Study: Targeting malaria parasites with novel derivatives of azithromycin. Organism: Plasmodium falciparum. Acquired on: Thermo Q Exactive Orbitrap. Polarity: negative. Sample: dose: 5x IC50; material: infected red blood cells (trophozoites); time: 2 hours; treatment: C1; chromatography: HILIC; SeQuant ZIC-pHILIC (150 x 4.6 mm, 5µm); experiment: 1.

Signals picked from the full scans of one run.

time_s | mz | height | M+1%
602 | 462.869 | 2.8e5 | -
602 | 336.898 | 2.4e5 | -
602 | 295.406 | 1.3e5 | -
602 | 168.962 | 8.8e4 | -
602 | 519.917 | 8.8e4 | -
602 | 273.925 | 8.5e4 | -
602 | 557.294 | 4.3e4 | -
602 | 789.403 | 4.2e4 | -
602 | 237.047 | 3.9e4 | -
602 | 1142.615 | 3.9e4 | -
603 | 1003.669 | 4.3e4 | -
604 | 247.094 | 2.1e5 | -
604 | 742.837 | 1.1e5 | -
604 | 601.806 | 9.9e4 | -
604 | 495.293 | 8.9e4 | -
604 | 162.953 | 5.7e4 | -
605 | 590.815 | 2.1e5 | -
605 | 614.889 | 1.1e5 | -
605 | 720.844 | 9.9e4 | -
605 | 442.864 | 9.6e4 | -
605 | 489.919 | 8.7e4 | -
605 | 678.863 | 8.0e4 | -
605 | 92.067 | 3.7e4 | -
606 | 206.047 | 2.1e5 | -
606 | 402.872 | 1.4e5 | -
606 | 806.809 | 1.1e5 | -
606 | 610.824 | 1.0e5 | -
607 | 91.040 | 1.1e5 | -
608 | 146.980 | 1.2e5 | -
608 | 129.039 | 8.4e4 | -
608 | 239.140 | 3.5e4 | -
609 | 335.900 | 2.6e5 | -
609 | 368.384 | 1.5e5 | -
609 | 700.845 | 1.4e5 | -
609 | 94.981 | 1.3e5 | -
609 | 508.926 | 8.2e4 | -
610 | 230.936 | 2.7e5 | -
610 | 308.125 | 1.1e5 | -
610 | 773.827 | 9.9e4 | -
610 | 190.010 | 5.0e4 | -
610 | 272.019 | 4.6e4 | -
611 | 654.787 | 2.1e5 | -
611 | 382.173 | 1.4e5 | -
611 | 150.017 | 1.1e5 | -
611 | 544.290 | 8.1e4 | -
612 | 230.114 | 1.5e5 | -
612 | 273.926 | 5.0e4 | -
612 | 451.361 | 5.0e4 | -
612 | 96.970 | 4.0e4 | -
612 | 93.973 | 3.9e4 | -
612 | 296.908 | 1.7e5 | -
612 | 259.130 | 1.4e5 | -
612 | 122.952 | 1.1e5 | -
612 | 190.955 | 5.1e4 | -
613 | 312.011 | 1.3e5 | -
613 | 379.889 | 4.9e4 | -
614 | 652.789 | 1.6e5 | -
614 | 314.918 | 1.0e5 | -
614 | 325.904 | 5.6e4 | -
615 | 167.961 | 1.9e5 | -
615 | 253.217 | 5.2e4 | -
616 | 188.957 | 1.5e5 | -
617 | 131.091 | 1.6e5 | -
617 | 456.433 | 1.3e5 | 45
617 | 661.952 | 1.2e5 | -
618 | 487.306 | 2.3e5 | -
618 | 477.926 | 1.2e5 | -
618 | 170.080 | 5.7e4 | -
618 | 100.997 | 4.4e4 | -
619 | 93.972 | 9.8e4 | -
619 | 294.921 | 6.6e4 | -
620 | 466.935 | 1.4e5 | -
620 | 453.335 | 1.4e5 | -
620 | 489.303 | 6.8e4 | -
621 | 471.036 | 5.1e4 | -
622 | 744.930 | 1.5e5 | -
622 | 596.975 | 1.5e5 | -
623 | 618.957 | 9.8e4 | -
624 | 93.973 | 2.2e5 | -
624 | 899.045 | 1.8e5 | -
624 | 556.985 | 9.3e4 | -
625 | 166.950 | 9.8e4 | -
625 | 489.040 | 8.1e4 | -
625 | 236.993 | 7.8e4 | -
626 | 512.993 | 2.7e5 | -
626 | 837.048 | 2.2e5 | -
626 | 237.145 | 1.9e5 | -
627 | 534.006 | 3.0e5 | -
627 | 565.975 | 2.6e5 | -
627 | 921.029 | 2.2e5 | -
627 | 451.017 | 2.0e5 | -
628 | 885.199 | 2.8e5 | -
628 | 123.902 | 2.2e5 | -
628 | 405.058 | 1.1e5 | -
629 | 235.075 | 2.2e5 | -
629 | 219.080 | 1.1e5 | -
630 | 577.968 | 2.6e5 | -
630 | 93.973 | 2.5e5 | -
630 | 632.043 | 2.0e5 | -
630 | 732.086 | 9.8e4 | -
